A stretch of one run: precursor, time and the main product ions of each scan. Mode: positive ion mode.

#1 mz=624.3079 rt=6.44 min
> 624.307	47
> 622.029	100
> 621.385	2
> 558.016	4
> 540.006	11
> 477.990	4
> 475.993	3

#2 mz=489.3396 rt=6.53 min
> 489.342	100
> 486.331	6
> 437.191	11
> 419.180	14
> 270.254	10
> 269.248	38
> 102.091	4

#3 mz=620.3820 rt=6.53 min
> 620.383	100
> 618.367	20
> 558.018	26
> 541.008	8
> 540.007	76
> 477.988	25
> 475.992	15
> 457.980	5
> 455.988	13
> 415.974	8
> 413.976	9
> 393.972	13
> 351.958	4
> 289.945	5

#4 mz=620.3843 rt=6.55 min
> 620.382	100
> 618.369	15
> 558.015	24
> 541.010	8
> 540.006	73
> 477.990	28
> 475.995	14
> 457.984	5
> 455.986	10
> 415.974	11
> 413.973	10
> 393.969	14
> 331.953	8
> 289.945	4

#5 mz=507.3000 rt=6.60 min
> 507.300	100
> 505.284	20
> 504.358	4

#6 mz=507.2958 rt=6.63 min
> 507.298	100
> 505.285	20
> 371.165	4
> 283.260	6

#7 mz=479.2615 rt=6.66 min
> 479.262	100
> 477.326	2
> 283.262	5

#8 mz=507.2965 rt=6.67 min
> 507.298	100
> 505.282	24
> 504.292	6
> 380.310	9
> 284.266	24
> 283.265	54
> 184.074	5
> 102.091	9

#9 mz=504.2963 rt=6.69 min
> 504.295	24
> 380.311	7
> 284.268	18
> 283.264	100
> 134.056	3
> 102.090	8

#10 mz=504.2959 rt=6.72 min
> 504.293	28
> 380.317	9
> 284.267	21
> 283.263	100
> 222.040	3
> 184.072	4
> 105.069	4
> 102.092	10

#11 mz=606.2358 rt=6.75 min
> 606.237	31
> 484.245	4
> 483.255	9
> 482.254	34
> 341.322	6
> 340.323	20
> 285.271	2
> 284.268	13
> 283.262	100
> 283.212	4
> 242.157	3
> 204.028	11
> 142.938	4

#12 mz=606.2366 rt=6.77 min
> 606.233	36
> 484.250	3
> 483.254	6
> 482.251	24
> 341.326	5
> 340.319	15
> 284.269	24
> 283.263	100
> 242.151	5
> 204.030	9
> 184.074	4
> 142.937	6

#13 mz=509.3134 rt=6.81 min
> 509.312	75
> 507.297	100
> 507.231	4
> 506.288	3
> 283.263	3

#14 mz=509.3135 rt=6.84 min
> 509.314	100
> 507.297	54
> 506.294	12
> 286.278	4
> 285.270	17
> 284.268	25
> 283.264	43

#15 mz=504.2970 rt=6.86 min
> 504.297	26
> 380.314	6
> 284.267	24
> 283.263	100
> 102.091	9

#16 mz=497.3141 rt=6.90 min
> 497.313	100
> 495.298	24
> 283.273	4
> 145.101	3
> 129.074	3

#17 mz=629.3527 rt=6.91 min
> 429.248	14
> 329.157	9
> 283.188	17
> 229.142	34
> 211.132	37
> 202.114	8
> 201.112	100
> 183.102	40
> 147.065	32
> 130.058	10
> 129.055	89
> 111.044	50
> 101.060	24
> 83.085	8

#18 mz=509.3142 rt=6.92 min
> 509.314	100
> 507.297	14
> 144.064	1

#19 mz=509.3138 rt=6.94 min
> 509.314	100
> 507.298	13
> 121.049	1

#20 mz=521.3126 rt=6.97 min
> 521.315	100
> 519.295	16
> 184.070	9
> 104.111	3

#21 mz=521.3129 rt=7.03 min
> 521.315	100
> 519.294	10
> 506.367	5
> 341.307	6
> 297.278	4
> 184.072	86
> 184.042	7
> 125.002	4
> 104.108	21

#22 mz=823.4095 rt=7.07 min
> 823.410	100
> 753.591	1
> 695.525	1
> 201.114	1
> 184.074	5
> 86.097	1

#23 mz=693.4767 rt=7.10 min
> 693.478	100
> 311.294	3
> 185.075	1
> 184.073	13

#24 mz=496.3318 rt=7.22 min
> 496.327	14
> 494.569	10
> 298.286	5
> 297.278	10
> 284.274	20
> 283.263	100
> 145.101	9
> 119.087	7
> 90.976	6

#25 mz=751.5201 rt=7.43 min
> 751.518	100
> 748.445	2
> 696.524	2
> 695.513	5
> 694.512	10
> 694.417	1
> 571.524	4
> 571.472	1
> 570.526	8
> 392.292	1
> 361.275	5
> 185.076	1
> 184.072	11
> 146.981	2

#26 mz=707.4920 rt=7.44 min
> 707.492	100
> 311.293	1
> 185.076	2
> 184.073	22

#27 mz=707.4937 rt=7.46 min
> 707.493	100
> 628.244	1
> 311.297	1
> 185.078	2
> 184.072	20
> 133.087	1

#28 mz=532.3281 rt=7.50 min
> 532.329	35
> 409.346	3
> 408.346	7
> 313.302	3
> 312.300	21
> 311.295	100
> 222.040	3
> 142.084	3
> 102.092	16

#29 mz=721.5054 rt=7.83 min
> 721.508	52
> 718.577	2
> 666.486	2
> 578.525	2
> 577.522	4
> 361.271	2
> 185.076	7
> 184.073	100

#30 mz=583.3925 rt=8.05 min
> 583.395	100
> 583.316	2

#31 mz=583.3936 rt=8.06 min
> 583.397	100

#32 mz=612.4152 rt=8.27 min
> 612.413	100
> 283.264	3

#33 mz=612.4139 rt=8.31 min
> 612.414	100
> 283.261	3

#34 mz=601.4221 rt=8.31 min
> 505.336	53
> 447.289	100
> 389.248	75
> 313.192	52
> 117.092	50

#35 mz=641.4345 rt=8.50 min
> 641.434	100
> 639.847	2
> 639.386	4
> 621.410	2
> 311.289	2

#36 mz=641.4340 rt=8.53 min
> 641.433	100
> 639.404	2
> 389.256	2
> 184.073	2

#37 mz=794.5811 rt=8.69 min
> 792.579	4
> 791.574	4
> 773.513	5
> 757.558	4
> 756.549	10
> 733.511	7
> 732.500	3
> 697.486	4
> 656.568	6
> 655.566	17
> 649.515	4
> 185.076	8
> 184.073	100
> 146.981	11

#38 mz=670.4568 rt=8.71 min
> 670.458	100
> 668.623	7
> 563.374	3
> 312.302	4
> 311.295	17
> 283.262	21

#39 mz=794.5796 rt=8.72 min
> 792.587	5
> 757.557	3
> 756.553	6
> 733.509	5
> 732.501	4
> 697.484	4
> 656.568	5
> 655.568	12
> 649.521	4
> 573.484	3
> 185.075	5
> 184.073	100
> 146.981	14
> 86.098	6

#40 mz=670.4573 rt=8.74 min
> 670.456	100
> 668.622	8
> 312.299	2
> 311.294	21
> 284.267	4
> 283.265	21

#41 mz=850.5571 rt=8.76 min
> 789.492	4
> 784.577	10
> 783.571	45
> 782.569	100
> 724.502	14
> 723.493	28
> 600.502	8
> 599.500	20
> 578.527	5
> 577.518	8
> 305.979	6
> 184.073	13
> 146.980	25
> 86.096	5

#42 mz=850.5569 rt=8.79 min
> 784.574	13
> 783.571	47
> 782.568	100
> 782.476	6
> 724.496	16
> 723.497	33
> 600.502	9
> 599.502	17
> 578.522	6
> 577.522	11
> 305.980	5
> 184.073	13
> 146.982	34
> 86.097	4

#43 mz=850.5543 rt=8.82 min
> 848.557	5
> 784.576	17
> 783.573	64
> 782.568	100
> 724.500	17
> 723.496	44
> 600.504	13
> 599.502	22
> 578.519	5
> 577.518	12
> 305.982	5
> 184.073	12
> 146.981	41
> 86.096	4

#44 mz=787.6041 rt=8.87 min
> 787.603	3
> 785.581	4
> 784.575	15
> 783.573	5
> 725.500	8
> 724.499	4
> 603.536	4
> 601.509	6
> 600.506	6
> 579.529	4
> 578.524	4
> 185.076	6
> 184.073	100
> 146.982	18

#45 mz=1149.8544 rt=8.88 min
> 784.575	11
> 783.570	44
> 782.569	100
> 760.590	13
> 758.562	7
> 757.557	31
> 756.554	56
> 724.498	13
> 723.495	27
> 697.479	15
> 599.502	15
> 573.491	7
> 184.074	58
> 146.981	21

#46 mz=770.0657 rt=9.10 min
> 767.576	5
> 757.557	8
> 756.551	19
> 724.500	5
> 723.493	13
> 708.498	5
> 707.498	7
> 697.473	8
> 599.504	9
> 577.518	5
> 573.485	7
> 185.076	6
> 184.073	100
> 146.981	27

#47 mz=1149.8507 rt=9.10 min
> 784.575	14
> 783.572	45
> 782.569	100
> 761.594	12
> 760.586	18
> 757.556	26
> 756.549	58
> 734.572	7
> 724.498	9
> 723.495	24
> 697.480	15
> 599.497	11
> 184.073	55
> 146.981	26

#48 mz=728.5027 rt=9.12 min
> 728.500	21
> 339.293	3
> 184.073	100
> 124.999	3
> 86.097	3

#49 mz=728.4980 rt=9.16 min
> 728.501	29
> 339.287	2
> 184.073	100
> 124.999	2

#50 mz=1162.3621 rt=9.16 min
> 832.585	9
> 808.586	12
> 784.573	11
> 783.571	47
> 782.567	100
> 760.584	12
> 757.552	17
> 756.553	45
> 724.501	8
> 723.493	32
> 697.479	10
> 599.500	11
> 184.074	59
> 146.981	26

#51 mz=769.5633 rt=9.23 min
> 766.573	6
> 757.556	12
> 756.553	16
> 723.496	13
> 708.502	5
> 707.496	7
> 697.478	11
> 599.503	9
> 577.523	7
> 573.489	8
> 551.503	5
> 184.073	100
> 146.981	39
> 86.097	7

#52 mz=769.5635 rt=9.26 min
> 766.572	7
> 760.585	7
> 757.558	11
> 756.552	23
> 723.500	13
> 709.518	7
> 707.502	9
> 698.482	6
> 697.482	7
> 599.497	9
> 577.518	9
> 551.503	8
> 184.073	100
> 146.981	47

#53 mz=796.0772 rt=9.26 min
> 792.582	6
> 782.572	16
> 756.554	8
> 749.510	6
> 734.507	7
> 733.513	9
> 656.567	14
> 655.565	19
> 649.514	5
> 625.518	5
> 599.508	6
> 184.073	100
> 146.982	36
> 86.097	10

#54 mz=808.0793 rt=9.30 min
> 750.513	6
> 749.509	11
> 626.522	5
> 625.517	10
> 603.534	5
> 185.077	4
> 184.073	100
> 146.982	19
> 86.097	3

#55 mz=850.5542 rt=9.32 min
> 784.572	11
> 783.570	53
> 782.567	100
> 725.501	3
> 724.502	19
> 723.494	30
> 723.412	2
> 600.504	6
> 599.501	16
> 578.521	4
> 577.525	10
> 184.071	3
> 146.982	33
> 86.097	6

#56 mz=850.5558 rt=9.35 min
> 850.552	3
> 784.575	11
> 783.572	52
> 783.476	5
> 782.568	100
> 725.499	4
> 724.499	12
> 723.497	34
> 600.501	10
> 599.502	16
> 578.521	6
> 577.517	13
> 184.074	5
> 146.981	37

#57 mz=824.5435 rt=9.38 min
> 809.581	5
> 782.566	5
> 758.556	11
> 757.556	49
> 756.552	100
> 749.501	5
> 698.483	21
> 697.478	42
> 574.493	9
> 573.487	12
> 551.509	11
> 184.073	26
> 164.991	7
> 146.982	39

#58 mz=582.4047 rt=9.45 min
> 582.405	100

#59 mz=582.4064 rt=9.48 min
> 582.405	100
> 282.284	5

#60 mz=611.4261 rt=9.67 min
> 611.425	100
> 566.568	5
> 565.571	7
> 327.334	9
> 311.314	7
> 310.308	18
> 309.326	3
> 299.310	5
> 283.281	10
> 282.277	14

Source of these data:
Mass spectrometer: impact
Sample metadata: blank injection
Study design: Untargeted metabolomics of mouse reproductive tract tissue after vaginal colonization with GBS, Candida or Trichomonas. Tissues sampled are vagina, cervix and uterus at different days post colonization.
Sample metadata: method: C18 RP-UHPLC positive maXis Impact
MassIVE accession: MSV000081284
